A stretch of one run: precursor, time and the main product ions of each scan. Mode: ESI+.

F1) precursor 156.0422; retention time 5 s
strong (>30%): 72.9375 113.9638 131.9745 156.0423
medium (5-30%): 74.0968 90.9478 108.9584 115.9641 130.0628 132.9588
weak (<5%): 56.9653 96.9378 102.9480 109.0650 114.9483 114.9661 126.9557 132.9763

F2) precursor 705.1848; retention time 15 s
strong (>30%): 485.3039 543.1314 705.1860
medium (5-30%): 112.8960 158.9641 200.9753 423.0813 486.3071 544.1349
weak (<5%): 62.0519 196.8689 297.8629 548.7314

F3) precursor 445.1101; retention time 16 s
strong (>30%): 445.1114
medium (5-30%): 120.9663 148.9402 158.9969 164.9306 170.9967 189.0075 192.9473 219.0177 264.9681 279.0388 355.0005
weak (<5%): 136.9402 150.9766 222.9579 240.9677 265.0242 282.9778

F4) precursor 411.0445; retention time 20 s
strong (>30%): 143.0017 161.0123 205.0020 248.9918 267.0024 291.0023
medium (5-30%): 98.9754 116.9860 158.9966 170.9965 177.0073 185.0123 186.9915 189.0072 203.0229 223.0126 272.9916 309.0129

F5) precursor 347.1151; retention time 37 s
strong (>30%): 130.9792 148.9898 205.0163 207.0316
medium (5-30%): 146.9738 164.9851 187.0051 213.0219 231.0309 281.1494 303.0890
weak (<5%): 86.0969 167.0708 200.1034 208.0334 215.0930 246.1338 263.8504

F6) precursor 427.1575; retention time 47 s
strong (>30%): 84.9567 224.7919 265.1039 347.6796 357.7269

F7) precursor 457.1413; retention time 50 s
strong (>30%): 297.0323 315.0418
medium (5-30%): 143.1069 199.0647 217.0753 245.0702 279.0278
weak (<5%): 127.9555 198.2103

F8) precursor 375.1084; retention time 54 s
strong (>30%): 199.0645 217.0745 259.0851 329.1017
medium (5-30%): 50.0152 125.0961 159.9239 215.0367 241.0747 245.3030 283.0956 299.0918 311.0906 339.1264 365.9627

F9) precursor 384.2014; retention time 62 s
strong (>30%): 384.2036
medium (5-30%): 184.0735 245.0116
weak (<5%): 63.0364 70.0657 190.8126 220.1336 298.1655

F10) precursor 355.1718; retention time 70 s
strong (>30%): 355.1739
medium (5-30%): 293.1266

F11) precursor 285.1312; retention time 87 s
strong (>30%): 239.0594 257.0699 285.1310
medium (5-30%): 197.0494 215.0590 221.0490 266.1450 275.0805
weak (<5%): 56.9818 81.0705 81.0755 95.0492 151.0393 189.0236 239.1485 258.0213 267.0533 267.1216

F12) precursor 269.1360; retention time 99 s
strong (>30%): 269.1361
weak (<5%): 58.9478 78.0726 95.0494 98.8517 109.0655 119.0853 240.9789 242.9937 251.1255

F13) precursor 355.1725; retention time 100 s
strong (>30%): 355.1745
medium (5-30%): 155.0014 181.0514 295.9214
weak (<5%): 51.0641

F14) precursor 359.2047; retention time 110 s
strong (>30%): 359.2030
medium (5-30%): 70.0655 90.9473 131.0362 161.1158 185.8517 217.0386 233.0111 295.2317 309.0720

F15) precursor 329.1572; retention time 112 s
strong (>30%): 329.1567
medium (5-30%): 63.9062 70.0655 89.0598 92.9435 148.9520 217.0391 225.0911

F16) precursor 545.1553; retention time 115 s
strong (>30%): 217.0386 235.0479
medium (5-30%): 185.0825 199.0276 545.1529
weak (<5%): 78.0534 91.9312 137.0596 173.0474 209.0586 309.3112 462.0746

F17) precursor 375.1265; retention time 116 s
strong (>30%): 213.0737 375.1250
medium (5-30%): 202.0665 233.0118
weak (<5%): 185.0810 251.0210 313.0734 358.1196 366.8119

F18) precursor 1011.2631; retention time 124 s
strong (>30%): 200.9842 216.9805 234.9901 311.0211 319.0111 341.0319 401.0536
medium (5-30%): 170.9742 198.9689 210.9705 230.9955 257.0113 277.0009 301.0000 349.0236 400.0473 419.0635 533.0933

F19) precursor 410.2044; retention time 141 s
strong (>30%): 278.1612
medium (5-30%): 136.0618 279.1642 391.1947 392.1980 410.2056
weak (<5%): 260.1512

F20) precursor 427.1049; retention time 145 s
strong (>30%): 241.0158 259.0262 427.1056
medium (5-30%): 150.0778 184.0733 294.1450 296.1606
weak (<5%): 72.9374 150.9967 197.0255 199.0063 243.0537 260.0274 276.1353 277.0356 295.1460 330.4110 409.2234

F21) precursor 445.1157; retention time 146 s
strong (>30%): 231.0316 283.1652
medium (5-30%): 123.0443 259.0265 277.0363 315.0860 445.1099
weak (<5%): 70.0654 86.0968 97.0282 99.0440 104.1069 113.0712 130.0504 145.0497 205.0498 241.0164 249.0412

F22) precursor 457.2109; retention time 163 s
strong (>30%): 231.0541 457.2075
medium (5-30%): 201.0438 213.0435 247.0248 249.0644
weak (<5%): 70.0653 84.0806 181.0491 219.0530 232.0562 278.1602 283.1177 439.1950

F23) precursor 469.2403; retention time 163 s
strong (>30%): 191.0817 307.1282
medium (5-30%): 184.0743 289.1180 325.1387 338.1443
weak (<5%): 69.0339 70.0654 71.0495 81.0337 86.0963 99.0442 151.0389 192.0837 241.0877 305.0301 308.1316 411.3644

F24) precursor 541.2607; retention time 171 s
strong (>30%): 541.2670
medium (5-30%): 70.0653 133.1012 151.0383 166.0860 179.0703 213.0741 357.1154 523.2676
weak (<5%): 83.0494 95.0491 125.0596 131.0849 148.1899 181.0491 207.0626 290.1526 514.8901

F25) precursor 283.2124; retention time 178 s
strong (>30%): 70.0654 112.0869
medium (5-30%): 283.2126

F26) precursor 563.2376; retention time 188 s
strong (>30%): 245.0698 301.0955 319.1066
medium (5-30%): 89.0598 227.0581 263.0800 302.0994 563.2379
weak (<5%): 133.0855 167.0707 261.0424 320.1116

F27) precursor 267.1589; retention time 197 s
strong (>30%): 99.0441 123.0805 125.0962 181.1224 189.1275 191.1067 209.1174 249.1484 267.1574
medium (5-30%): 69.0338 97.0648 111.0805 125.0598 141.0910 149.0963 167.1068 207.1380 231.1381

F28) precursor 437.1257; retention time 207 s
strong (>30%): 150.9842 239.0004 265.0157 283.0262
medium (5-30%): 105.0336 149.0597 194.9738 212.9847 220.9896 282.0211 284.0293 437.1284
weak (<5%): 81.0338 105.0702 176.9997 182.9740 195.0114 266.0204

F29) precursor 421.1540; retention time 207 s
strong (>30%): 229.0749 247.0853 421.1547
medium (5-30%): 197.0119 211.0638 230.0784
weak (<5%): 81.0701 267.0543 299.1167

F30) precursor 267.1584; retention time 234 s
strong (>30%): 209.1175 249.1482 267.1573
medium (5-30%): 71.0496 81.0701 83.0494 93.0700 97.0649 99.0443 107.0855 121.1015 123.0807 149.0965 163.1119 189.1280 191.1067 207.1375 231.1380

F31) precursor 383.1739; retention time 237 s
strong (>30%): 229.0750 247.0855
medium (5-30%): 123.0417 203.0956 221.1061 248.0888 265.0956 383.1695
weak (<5%): 56.9664 99.0455 185.0850 201.0799 211.0632 230.0784 365.1399

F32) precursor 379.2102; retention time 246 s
strong (>30%): 125.0963 127.1118 263.1253 379.2091
medium (5-30%): 71.0495 81.0701 93.0701 95.0858 99.0440 107.0856 109.0649 123.0804 133.1010 137.0963 145.1016 147.1170 149.0963 173.1326

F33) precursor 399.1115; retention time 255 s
strong (>30%): 197.0123 215.0229 399.1119
medium (5-30%): 126.0914 179.0017 208.1338 295.0852 313.0946
weak (<5%): 56.9654 81.0701 95.0856 109.0648 109.1012 125.0961 149.0961 198.0157 226.1436 237.0439

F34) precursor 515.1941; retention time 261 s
strong (>30%): 197.0122 295.0851
medium (5-30%): 179.0013 189.0436 191.0593 215.0229 296.0881 313.0956 399.1118
weak (<5%): 93.0701 107.0856 125.0963 133.0176 135.0806 237.0434 277.0749

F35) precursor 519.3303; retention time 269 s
strong (>30%): 519.3228
medium (5-30%): 59.0497 81.0702 83.0493 93.0701 95.0494 95.0856 107.0857 109.1014 121.1013 123.0803 125.0964 127.1119 135.0802 145.1014 147.1170 149.0965 501.3239

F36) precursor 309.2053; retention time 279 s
strong (>30%): 95.0856 193.1230 291.1948 309.2043
medium (5-30%): 71.0858 79.0545 81.0699 93.0700 95.0493 99.0442 99.0803 107.0856 119.0856 121.1016 123.0805 125.0966 165.0912 273.1851

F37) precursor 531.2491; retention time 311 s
strong (>30%): 219.0544 303.1115
medium (5-30%): 201.0433 207.0536 237.0644 275.1161 321.1216 429.1831 457.1757
weak (<5%): 93.0699 99.0807 107.0853 119.0854 189.0436 220.0577 285.1001 304.1168 415.1721

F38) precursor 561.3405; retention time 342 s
strong (>30%): 561.3380
medium (5-30%): 59.0497 81.0703 85.0652 89.0597 89.9358 93.0700 98.9347 103.8518 105.0702 107.0855 123.0807 133.0866 161.0972 187.0511 374.9998 482.1803 501.2227

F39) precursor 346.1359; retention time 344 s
strong (>30%): 172.9429 190.9534 341.1309
medium (5-30%): 56.9653 136.9214 154.9323 208.9641 323.1198
weak (<5%): 243.1630 342.1337

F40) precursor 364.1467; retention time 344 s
strong (>30%): 113.9638 115.9640 172.9430 190.9534 323.1196 341.1309
medium (5-30%): 56.9653 131.9746 133.9743 134.0127 145.0163 154.9319 211.9308 213.9284 213.9692 231.9809 259.1359 260.1374

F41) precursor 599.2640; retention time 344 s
strong (>30%): 142.9387 311.1262
medium (5-30%): 101.0599 312.1295
weak (<5%): 59.0497 125.0965

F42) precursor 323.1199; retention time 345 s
strong (>30%): 172.9430 190.9535
medium (5-30%): 56.9653 136.9220 153.0907 154.9325 196.0973 259.1366 323.1191
weak (<5%): 71.0859 81.0701 95.0855 107.0860 109.0651 113.9636 195.9600 208.9641 305.1758

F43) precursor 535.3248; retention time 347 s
strong (>30%): 105.0336 149.0599
medium (5-30%): 150.0638 150.9843 212.9846 239.0000 265.0162 283.0260 343.0263
weak (<5%): 220.9904 535.3227

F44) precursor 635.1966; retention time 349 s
strong (>30%): 105.0336 149.0599 265.0159 283.0263
medium (5-30%): 150.9843 212.9846 220.9898 239.0004 325.0160 343.0266 369.0427 387.0534
weak (<5%): 150.0633 176.9998 194.9735 345.1521 555.2422 635.1996

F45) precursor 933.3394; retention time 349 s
strong (>30%): 149.0600 197.0122 267.0538 371.0808 451.0374 469.0484 619.2260
medium (5-30%): 105.0337 179.0020 215.0229 223.0289 285.0642 327.0542 345.0651 347.0113 389.0926 620.2297
weak (<5%): 470.0512

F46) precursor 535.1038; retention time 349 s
strong (>30%): 105.0336 149.0600 283.0264
medium (5-30%): 150.0634 150.9843 212.9846 220.9897 239.0002 265.0158 343.0271
weak (<5%): 491.0791

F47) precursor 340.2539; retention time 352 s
strong (>30%): 340.2539
weak (<5%): 53.9223 60.0447 69.0701 90.9391 95.8970 107.0850 133.1016 149.0588 298.2740

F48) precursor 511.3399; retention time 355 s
strong (>30%): 511.3418
medium (5-30%): 56.9600 57.0702 81.0701 83.0857 89.0597 95.0857 105.0702 107.0857 179.1217 297.7560

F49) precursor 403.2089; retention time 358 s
strong (>30%): 67.0545 69.0704 73.0285 81.0699 89.0596 93.0699 95.0858 105.0338 113.9639 207.7743 211.9332 225.9474 288.2390 383.4189

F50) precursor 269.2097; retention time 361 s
strong (>30%): 269.2095
medium (5-30%): 57.0704 67.0546 69.0703 71.0857 81.0701 85.1013 93.0697 95.0855 109.1013 121.1013 169.1587 209.1902
weak (<5%): 83.0491 107.0853 125.0974 135.1165 251.1999

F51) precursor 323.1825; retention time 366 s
strong (>30%): 175.0161 323.1826
medium (5-30%): 138.8948 165.8881 170.1418 195.0996 314.3553
weak (<5%): 65.8812

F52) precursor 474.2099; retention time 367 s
strong (>30%): 405.1620
medium (5-30%): 387.1521 406.1647 423.1726 428.1791
weak (<5%): 410.1666

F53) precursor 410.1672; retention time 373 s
strong (>30%): 387.1513 405.1618
medium (5-30%): 81.0700 369.1440
weak (<5%): 57.0704 71.0859 184.2325 351.1298 369.9646 384.0980

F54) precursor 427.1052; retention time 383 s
strong (>30%): 105.0336 163.0755 197.0123 427.1066
medium (5-30%): 59.0496 84.9600 179.0022 215.0228 295.0860 399.1132
weak (<5%): 95.0855 117.0910

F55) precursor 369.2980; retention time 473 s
strong (>30%): 369.2995
medium (5-30%): 86.0602 279.1710
weak (<5%): 113.8480

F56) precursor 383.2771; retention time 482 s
strong (>30%): 383.2758
weak (<5%): 88.9211 113.9258 210.2386

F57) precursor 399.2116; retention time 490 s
strong (>30%): 57.0704 399.2120
medium (5-30%): 156.1400
weak (<5%): 345.3026

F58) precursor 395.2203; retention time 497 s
strong (>30%): 116.9720 116.9846 145.0157 158.9951 173.0108 174.9899 177.0059 189.0056 313.1661 331.1778 349.1887
medium (5-30%): 131.0002 181.0522 185.0108 187.0260 203.0208 209.0837 330.1800

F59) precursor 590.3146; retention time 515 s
strong (>30%): 149.0596 163.0756
medium (5-30%): 59.0496 63.9912 96.0311 105.0335 248.2918 265.1258 272.2309 495.1274

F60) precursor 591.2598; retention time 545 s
strong (>30%): 591.2599
medium (5-30%): 59.0496 348.8741 366.8878
weak (<5%): 77.9726 216.9019 231.9231

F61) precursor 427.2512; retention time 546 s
strong (>30%): 214.9859 229.0015 427.2523
medium (5-30%): 81.0704 197.0115 198.9904 213.0064 230.9808 232.9966 247.0124 248.9913 265.0747 280.0399 281.0703 291.1007 295.0836 297.0642 402.2774

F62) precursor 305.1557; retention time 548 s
strong (>30%): 305.1571
medium (5-30%): 90.9768 275.6960
weak (<5%): 56.9033 63.0953 165.1696 247.8587

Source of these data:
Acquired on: Q Exactive
Run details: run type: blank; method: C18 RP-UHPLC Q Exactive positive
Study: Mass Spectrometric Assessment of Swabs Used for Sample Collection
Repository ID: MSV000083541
